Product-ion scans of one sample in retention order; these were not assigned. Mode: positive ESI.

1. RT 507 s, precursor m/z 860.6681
strong (>30%): 860.6626
medium (5-30%): 127.1505 221.1322 223.0581 243.0770 269.7076 272.1883 290.2297 401.2932 471.0749 843.6263 844.6436 845.6411 858.6335

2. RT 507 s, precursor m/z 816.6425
strong (>30%): 816.6396
medium (5-30%): 227.1998 429.2375 799.6127 800.6176
weak (<5%): 221.1379 223.1531 283.2909 341.3348 347.2342 358.2117 386.3600 410.3327 814.6241

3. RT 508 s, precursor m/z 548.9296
strong (>30%): 539.9120 540.4139 540.9143 542.3889 548.9269
medium (5-30%): 115.1107 117.0899 173.1525 231.1947 269.7189 298.7379 327.7595 541.4183 542.8922

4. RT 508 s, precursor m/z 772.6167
strong (>30%): 772.6129
medium (5-30%): 133.0852 177.1112 755.5858 756.5901
weak (<5%): 265.1644 289.2383 364.9147 385.3628 413.2595 441.2639 539.5124 756.0094 757.5919

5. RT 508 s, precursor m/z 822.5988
strong (>30%): 822.5950
medium (5-30%): 129.9875 135.0766 145.1235 171.9971 231.1596 234.1801 271.2184 284.2590 429.2314 473.8236 756.6163 777.5516 819.5825

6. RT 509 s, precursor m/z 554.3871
strong (>30%): 550.9028 551.4044 551.9076 554.3849
medium (5-30%): 115.1110 173.1528 231.1916 272.1946 272.6967 301.2209 542.3893 542.8912 543.3938 552.4074

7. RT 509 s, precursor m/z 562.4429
strong (>30%): 562.4392
medium (5-30%): 117.0927 173.1531 295.2582 305.1680 337.1100 550.3871 553.9229 554.4268 558.8871 559.3908 559.8910 560.3672 560.3862

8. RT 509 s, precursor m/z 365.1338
strong (>30%): 365.1344
weak (<5%): 179.0932 243.0885 272.0901 321.1434 344.1736 363.2671 363.3099

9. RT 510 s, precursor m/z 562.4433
strong (>30%): 562.4417
medium (5-30%): 173.1518 540.4109 550.8748 551.3786 551.8774 553.9263 554.4200 558.8422 558.8887 559.3777 559.3878 559.8813 560.3577

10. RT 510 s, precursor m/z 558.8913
strong (>30%): 550.3746 558.8915
medium (5-30%): 116.1137 173.1528 207.0169 209.0321 280.1828 302.7033 307.1054 550.8785 553.9233 555.3828 555.8959 557.3558

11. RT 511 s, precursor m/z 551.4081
strong (>30%): 539.9120 540.4136 542.3897 548.4253 548.9263 551.4045
medium (5-30%): 115.1109 173.1526 231.1945 269.7183 540.9147 542.8910 543.3922 549.4277

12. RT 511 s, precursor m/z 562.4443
strong (>30%): 553.9316 554.4257 559.3938 562.4406
medium (5-30%): 173.1548 231.1942 283.7393 477.3394 529.3954 559.3621 559.4372 559.8840 560.3653 560.8524

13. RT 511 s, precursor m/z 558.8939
strong (>30%): 173.1487 550.3773 558.8868
medium (5-30%): 166.1289 231.1989 285.1879 347.1451 365.1439 463.3478 540.4099 550.8759 551.3797 554.4222 555.3816

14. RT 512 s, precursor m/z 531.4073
strong (>30%): 115.1095 117.0895 173.1519 175.1310 231.1948 233.1746 291.2168
medium (5-30%): 177.1454 309.2272 349.2538 407.2942 465.3365 528.8655 529.3959

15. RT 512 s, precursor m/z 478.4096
strong (>30%): 95.0854 375.3458 397.3239 398.3378 419.3137 461.3860 478.4030
medium (5-30%): 91.0521 149.0244 219.1187 285.2416 301.2763 312.0024 326.7754

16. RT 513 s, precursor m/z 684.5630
strong (>30%): 684.5602
medium (5-30%): 133.0826 177.1088 341.3349 385.3616 667.5341 668.5347
weak (<5%): 309.1874 342.3485 386.2621 415.2448 481.8589 669.5349 682.5684

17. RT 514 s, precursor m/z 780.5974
strong (>30%): 780.5961
medium (5-30%): 101.0964 115.1131 173.1523 176.1360 214.9816 233.1698 234.1799 290.2329 292.2076 298.7383 329.3322 620.4381 772.0831

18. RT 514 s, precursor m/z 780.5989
strong (>30%): 780.5911
medium (5-30%): 115.0735 115.1121 117.0895 173.1526 298.7386 772.0873 773.1335 776.5186 777.5640 778.5214 778.6694
weak (<5%): 205.1191 506.3765

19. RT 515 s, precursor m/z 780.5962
strong (>30%): 780.5911
medium (5-30%): 115.1117 117.0915 173.1522 231.1925 772.0747
weak (<5%): 175.1313 233.1721 289.2375 337.1051 338.1053 465.3661 772.5762 777.5607

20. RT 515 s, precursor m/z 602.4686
strong (>30%): 602.4667
medium (5-30%): 121.0382 133.0852 181.0835 209.0386 215.1362 224.1671 365.1310 372.8109 457.8524 571.4097 582.4990 583.4952 600.8411

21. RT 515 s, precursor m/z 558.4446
strong (>30%): 558.4404
medium (5-30%): 115.1213 305.7481 538.4451 538.4756 556.4402
weak (<5%): 107.0837 148.9736 185.1108 221.1352 231.1928 374.0904 422.3240 555.4197

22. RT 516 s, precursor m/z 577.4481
strong (>30%): 568.9326 577.4498
medium (5-30%): 115.1117 117.0885 243.1731 257.1718 299.2408 347.2753 569.4308 569.9313 570.4263 571.4094 571.9244 575.4124

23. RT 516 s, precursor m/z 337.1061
strong (>30%): 337.1011
medium (5-30%): 335.2077

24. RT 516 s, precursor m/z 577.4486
strong (>30%): 568.9329 569.4337 577.4465
medium (5-30%): 115.1110 117.0904 173.1535 175.1352 231.1929 233.1735 241.2008 269.7202 327.7570 569.9383 571.4066

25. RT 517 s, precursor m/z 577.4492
strong (>30%): 568.9335 577.4455
medium (5-30%): 115.1109 173.1517 231.1927 269.7202 298.7366 569.4327 569.9352 571.4125 571.9127
weak (<5%): 233.1718 243.1700 301.2181

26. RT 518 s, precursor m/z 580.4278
strong (>30%): 569.4321 577.4463 577.9489 578.4490 580.4278
medium (5-30%): 115.1116 117.0902 173.1522 269.7195 568.9332 569.9337 571.4106 571.9162 572.4183

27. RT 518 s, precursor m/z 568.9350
strong (>30%): 115.1104 173.1527 231.1953 269.7189 289.2354 568.9332
medium (5-30%): 117.0889 175.1312 233.1724 241.2001 243.1780 272.1965 298.7351 299.2386

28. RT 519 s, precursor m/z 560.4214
strong (>30%): 117.0914 173.1524 174.1566 175.1307 231.1936 233.1728
medium (5-30%): 115.1122 203.1633 291.2165 349.2591 407.2861 408.2972 557.4327 558.4355

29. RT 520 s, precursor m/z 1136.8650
strong (>30%): 1136.8611
medium (5-30%): 173.1504
weak (<5%): 115.1112 116.1110 117.0891 118.0947 175.1335 185.8960 231.1565 231.1942 289.2369 290.2442 449.3540 1093.5708

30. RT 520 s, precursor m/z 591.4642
strong (>30%): 591.4609
medium (5-30%): 115.1107 117.0891 173.1507 569.4313 570.5165 582.9479 583.4468 587.9108 588.3990 588.5145 588.9075 589.3769
weak (<5%): 309.2274

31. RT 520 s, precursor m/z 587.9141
strong (>30%): 579.3989 579.9017 587.9127
medium (5-30%): 173.1521 231.1913 249.0562 309.1984 568.9267 580.7539 582.9539 583.4549 583.9152 584.4037 585.4129

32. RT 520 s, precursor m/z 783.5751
strong (>30%): 780.5931 781.0940 781.5986 783.5723
medium (5-30%): 115.1108 117.0905 173.1525 231.1964 233.1711
weak (<5%): 175.1305 582.3937 772.0801 772.5774 774.0942

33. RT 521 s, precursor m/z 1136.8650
strong (>30%): 1136.8602
weak (<5%): 99.0796 115.1103 173.1519 175.1270 231.1947 233.1738 289.2328 290.2438 347.2765 349.2473 523.3657 1119.8358 1120.8195

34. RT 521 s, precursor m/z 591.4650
strong (>30%): 591.4598
medium (5-30%): 115.1101 117.0911 173.1512 568.9402 579.3973 580.3954 582.9465 583.4523 583.9652 584.4465 588.4176 588.9139 589.3846

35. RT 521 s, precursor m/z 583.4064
strong (>30%): 579.9242 580.4255 580.9272 583.4038
medium (5-30%): 115.1103 173.1526 214.1534 243.1747 571.4107 571.9123 572.4134 581.4276
weak (<5%): 272.1959 301.2170

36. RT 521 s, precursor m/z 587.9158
strong (>30%): 587.9099
medium (5-30%): 115.1128 117.0922 173.1514 251.1896 309.6962 568.9280 579.4023 579.9011 580.3977 581.0886 582.9474 583.4518 586.0908

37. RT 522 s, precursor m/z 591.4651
strong (>30%): 591.4620
medium (5-30%): 582.9422 587.9045 588.4076 589.4013
weak (<5%): 115.1120 173.1519 231.1960 571.9208 579.4063 579.8981 583.4483 583.9491 588.9155

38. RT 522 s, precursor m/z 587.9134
strong (>30%): 587.9100
medium (5-30%): 115.1114 173.1533 231.1952 501.3256 579.3942 579.8959 580.3931 580.7628 580.9054 582.9464 583.4435 584.4019 585.4221

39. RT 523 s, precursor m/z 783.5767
strong (>30%): 780.5928 781.0937 781.5981 783.5726
medium (5-30%): 115.1112 173.1512 175.1316
weak (<5%): 117.0902 174.1576 231.1958 233.1752 289.2312 365.1359 772.5696

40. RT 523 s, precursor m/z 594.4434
strong (>30%): 591.4603 591.9612 592.4780 594.4423
medium (5-30%): 116.1153 117.0915 173.1527 227.1998 568.9396 569.4360 582.9495 583.4439 590.8941 591.3855

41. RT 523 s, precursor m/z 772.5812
strong (>30%): 772.5790
medium (5-30%): 115.1112 117.0905 173.1517 175.1311 231.1926 233.1684 241.1991 269.7192 291.2135 298.7399 308.2458 414.8221 770.6116

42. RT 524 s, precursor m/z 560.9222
strong (>30%): 117.0894 173.1521 175.1312 233.1709 291.2134
medium (5-30%): 115.1107 141.1104 231.1944 289.2382 349.2575 407.2980 523.3804 558.8987 559.3961

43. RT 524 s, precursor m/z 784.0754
strong (>30%): 780.5914 781.0955 781.5953 782.0964 784.0725
medium (5-30%): 115.1097 117.0901 173.1523 174.1582 175.1303 231.1930 233.1733 487.3179
weak (<5%): 772.0855

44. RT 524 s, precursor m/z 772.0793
strong (>30%): 173.1524 231.1930 233.1704 772.0819
medium (5-30%): 115.1116 117.0909 159.1380 174.1530 175.1327 269.7138 289.2391 298.7436 327.7467 770.5685

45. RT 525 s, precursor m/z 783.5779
strong (>30%): 780.5940 781.0939 781.5951 783.5723
medium (5-30%): 115.1099 117.0900 173.1516 231.1944 233.1734
weak (<5%): 174.1562 175.1313 349.2580 429.2777 772.0757

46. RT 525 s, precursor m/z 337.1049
strong (>30%): 337.1028
medium (5-30%): 123.9338 132.9865 151.0995 151.1508 184.8835 292.9081 320.3383 329.7039

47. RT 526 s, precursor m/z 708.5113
strong (>30%): 383.1393 439.2011 495.2650 663.4526 664.4509 708.5062
medium (5-30%): 307.1060 327.0777 328.0815 365.1357 384.1436 440.1999 496.2664 607.3965

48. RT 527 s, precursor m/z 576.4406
strong (>30%): 173.1525 568.9327 569.4333 571.4114
medium (5-30%): 115.1107 117.0888 231.1935 233.1715 269.7172 270.2219 299.2374 569.9321 571.9101 576.4368

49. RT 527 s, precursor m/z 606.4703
strong (>30%): 606.4655
medium (5-30%): 133.0828 228.1885 298.7385 327.7753 330.2276 485.3873 543.3886 597.9521 598.4500 599.4563 600.9474 603.4648 604.4517

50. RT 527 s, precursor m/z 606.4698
strong (>30%): 606.4677
medium (5-30%): 115.1121 117.0896 173.1535 175.1375 269.7192 283.2626 298.7372 597.9517 598.4542 598.9586 600.4329 604.4610
weak (<5%): 467.3925

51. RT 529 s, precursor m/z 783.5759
strong (>30%): 780.5942 781.0953 781.5958 783.5734
medium (5-30%): 115.1111 117.0893 173.1521 231.1940 233.1714
weak (<5%): 101.0953 174.1555 175.1311 772.0779 772.5758

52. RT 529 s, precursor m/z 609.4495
strong (>30%): 606.4661 606.9669 607.4705 609.4462
medium (5-30%): 115.1101 117.0897 173.1520 231.1924 234.1782 597.9559 598.4546 598.9592 599.4583 600.4305

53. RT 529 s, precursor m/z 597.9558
strong (>30%): 117.0905 173.1525 231.1954 233.1749 298.7389 597.9559
medium (5-30%): 141.1109 214.1568 241.1978 269.7190 291.2156 299.2431 301.2094 327.7622

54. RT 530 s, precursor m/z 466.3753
strong (>30%): 466.3706
medium (5-30%): 107.9641 111.0452 121.0273 167.0272 175.0323 175.1428 178.0146 195.1213 249.1323 268.8530 287.2703 419.3101 447.4008

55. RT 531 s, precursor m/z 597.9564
strong (>30%): 173.1527 597.9536
medium (5-30%): 115.1109 117.0904 175.1316 214.1560 231.1937 233.1757 269.7189 270.2213 289.2344 298.7401 301.2156 327.7617

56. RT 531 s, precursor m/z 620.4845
strong (>30%): 620.4844
medium (5-30%): 173.1528 608.9142 609.9695 611.9672 612.4714 612.9741 616.9297 617.4288 617.7991 617.9354 618.3994 618.4395 618.8996

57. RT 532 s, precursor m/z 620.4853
strong (>30%): 620.4830
medium (5-30%): 117.0904 173.1513 231.1918 233.1680 309.2031 611.9695 612.4651 616.9296 617.4338 617.9332 618.4328 618.5023
weak (<5%): 289.2370

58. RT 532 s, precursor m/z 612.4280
strong (>30%): 608.9459 609.4468 609.9490 612.4269
medium (5-30%): 115.1114 173.1526 214.1539 243.1754 272.1953 600.4297 600.9325 610.4494
weak (<5%): 231.1929 601.4363

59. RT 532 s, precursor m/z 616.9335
strong (>30%): 616.9318
medium (5-30%): 115.1119 173.1528 231.1894 280.1833 289.2314 608.4181 608.9171 611.9728 612.4742 612.9264 613.4338 613.9255 614.4599

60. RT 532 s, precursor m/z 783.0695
strong (>30%): 780.5934 781.0954 783.0691
medium (5-30%): 115.1108 117.0907 173.1528 231.1955
weak (<5%): 115.0761 174.1555 175.1288 233.1734 772.0801 772.5815 773.5807

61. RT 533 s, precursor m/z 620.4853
strong (>30%): 620.4828
medium (5-30%): 173.1545 611.9694 616.9328 617.4359 617.9331
weak (<5%): 115.1115 117.0907 231.1989 233.1743 608.4127 612.4681 612.9721 618.4302

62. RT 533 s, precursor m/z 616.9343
strong (>30%): 616.9324
medium (5-30%): 115.1103 117.0914 173.1525 231.1959 233.1732 298.7352 309.2031 608.4197 608.9198 609.4147 611.9625 612.9238 613.4335

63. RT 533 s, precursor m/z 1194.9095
strong (>30%): 1194.9042
medium (5-30%): 117.0879 173.1543 184.8864 295.1584 324.2039 611.4047 611.9156 708.1709 871.2771 939.5669 1104.3407

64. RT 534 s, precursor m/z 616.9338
strong (>30%): 616.9313
medium (5-30%): 115.1101 173.1545 231.1945 347.2817 365.1423 597.9549 608.4216 608.9224 609.4177 611.9611 612.4692 612.9208 613.4310

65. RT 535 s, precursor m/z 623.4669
strong (>30%): 620.4826 620.9844 621.4865 623.4594
medium (5-30%): 117.0887 173.1514 231.1956 597.9567 598.4542 611.9653 612.4659 612.9811 620.4100 620.9106

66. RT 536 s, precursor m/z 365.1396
strong (>30%): 107.0693 107.9640 109.1032 115.0487 347.3151 363.1814

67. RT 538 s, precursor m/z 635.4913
strong (>30%): 635.4878
medium (5-30%): 115.1130 173.1547 243.1793 291.2093 298.7431 309.2099 351.2469 414.3658 511.5749 626.9722 627.4752 627.9752 629.9529

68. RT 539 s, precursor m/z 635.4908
strong (>30%): 635.4877
medium (5-30%): 115.1099 117.0881 173.1519 626.9741 627.4738 629.4531
weak (<5%): 175.1298 231.1939 289.2433 356.7792 357.2828 627.9798 633.4735

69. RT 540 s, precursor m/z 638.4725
strong (>30%): 635.4874 635.9903 636.4886 638.4677
medium (5-30%): 117.0888 173.1546 174.1562 231.1948 298.7380 626.9753 627.4740 627.9744 628.4973 629.4513

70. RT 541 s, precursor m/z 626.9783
strong (>30%): 626.9747
medium (5-30%): 115.1093 117.0892 133.0851 173.1535 231.1924 233.1743 270.2194 272.1957 298.7384 356.7697 619.4613 624.5341 625.1304

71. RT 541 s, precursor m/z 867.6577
strong (>30%): 173.1527 867.6546
medium (5-30%): 101.0584 107.9640 170.0962 173.1252 174.1519 177.1561 185.1356 231.1990 296.2694 368.2490 405.3138 476.8488

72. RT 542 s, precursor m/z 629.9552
strong (>30%): 173.1514 233.1732 298.7384 626.9750 627.4775 627.9761 629.9508
medium (5-30%): 115.1105 117.0909 231.1966 269.7200 289.2346 347.2763 563.4529

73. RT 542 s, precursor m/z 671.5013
strong (>30%): 640.9528 671.5016
medium (5-30%): 117.0873 175.1269 277.1472 279.1865 286.2735 663.4825 663.9910 665.4860 668.4281 669.4315 669.5010 669.9833

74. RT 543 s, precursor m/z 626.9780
strong (>30%): 173.1526 626.9744
medium (5-30%): 115.1118 117.0903 175.1320 214.1534 231.1923 233.1739 243.1767 269.7171 298.7388 301.2171 327.7597 328.2616

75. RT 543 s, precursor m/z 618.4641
strong (>30%): 117.0893 173.1518 175.1299 231.1931 233.1732
medium (5-30%): 115.1091 174.1563 234.1738 291.2133 349.2596 407.3051 616.4496 616.9379 618.4600

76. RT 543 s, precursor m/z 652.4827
strong (>30%): 649.5045 650.0057 650.5074 652.4807
medium (5-30%): 115.0719 117.0877 173.1540 337.1048 626.9690 627.4807 640.9809 641.4858 648.9279 649.4315

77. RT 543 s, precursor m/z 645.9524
strong (>30%): 642.4511 645.9536
medium (5-30%): 173.1523 281.2501 365.1337 637.4360 637.9442 638.9425 640.9858 641.4301 641.4855 641.9554 642.9604 643.4662

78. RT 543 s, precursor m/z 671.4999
strong (>30%): 640.4476 671.4971
medium (5-30%): 173.1526 231.1958 328.2581 342.1552 378.3052 536.4318 640.9405 641.4421 649.4233 662.9839 663.4946 663.9980

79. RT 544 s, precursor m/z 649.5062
strong (>30%): 649.5037
medium (5-30%): 173.1525 640.9952 645.9526 646.4529 646.9539 647.4516
weak (<5%): 115.1104 117.0906 289.2313 337.1016 626.9684 637.9389 641.4929

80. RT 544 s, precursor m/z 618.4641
strong (>30%): 115.1115 117.0885 173.1526 175.1328 231.1943 233.1730
medium (5-30%): 174.1548 232.1955 291.2135 292.2135 349.2590 466.3398 523.3860 618.4645

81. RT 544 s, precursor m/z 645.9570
strong (>30%): 642.4476 645.9532
medium (5-30%): 115.0750 115.1132 117.0908 173.1500 617.3887 637.4357 637.9435 640.9924 641.4915 641.9509 643.4676 643.9772

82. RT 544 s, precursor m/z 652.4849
strong (>30%): 649.5024 650.0041 650.5053 652.4844
medium (5-30%): 117.0894 173.1525 337.1009 626.9759 642.4703 648.9293 649.4377 649.9396 650.4308
weak (<5%): 641.4907

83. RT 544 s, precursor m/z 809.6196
strong (>30%): 809.6104
medium (5-30%): 115.1100 117.0893 173.1528 231.1911 233.1695 270.7110 279.2397 429.2737 640.4646 640.9448 805.5182 805.6310 807.6150

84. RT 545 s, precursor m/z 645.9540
strong (>30%): 645.9498
medium (5-30%): 115.1113 117.0891 173.1522 281.2433 637.4318 637.9388 638.4337 640.9902 641.4802 641.9493 642.4539
weak (<5%): 267.2284 643.4722

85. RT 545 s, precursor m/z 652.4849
strong (>30%): 649.5037 650.0052 650.5043 652.4819
medium (5-30%): 337.1010 641.4913 641.9897 648.9344 649.4453
weak (<5%): 117.0891 173.1532 231.1954 640.9930 650.4344

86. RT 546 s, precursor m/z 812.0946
strong (>30%): 809.6142 810.1170 812.0964
medium (5-30%): 115.1109 117.0901 173.1500 175.1308 233.1668 283.2609 291.2195 309.2265 640.4391 640.9489 809.7985

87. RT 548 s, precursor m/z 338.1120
strong (>30%): 133.0898 181.1210 195.9776 322.1844

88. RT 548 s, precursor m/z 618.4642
strong (>30%): 115.1102 173.1513 175.1300 231.1937 233.1737
medium (5-30%): 117.0892 174.1572 232.1928 289.2352 291.2123 407.3001 465.3386 523.3889 616.4531

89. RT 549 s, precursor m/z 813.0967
strong (>30%): 809.6112 810.1152 810.6163 811.1205
medium (5-30%): 115.1105 117.0911 118.0936 173.1512 231.1933 289.2325 640.9470 801.0879 801.5983 813.0931

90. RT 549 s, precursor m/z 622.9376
strong (>30%): 115.1098 117.0900 173.1520 231.1924 233.1735 269.7173 298.7392 327.7581 620.4658 620.9648 622.9406
medium (5-30%): 289.2390 299.2391 356.7893

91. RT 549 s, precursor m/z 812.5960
strong (>30%): 809.6132 810.1166 810.6199 812.5930
medium (5-30%): 115.1091 173.1530 175.1313
weak (<5%): 117.0891 231.1935 233.1740 371.2428 801.0955 809.5454 810.0422

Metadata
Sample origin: Homo sapiens
Mass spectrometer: maXis
Material: skin swab
Study: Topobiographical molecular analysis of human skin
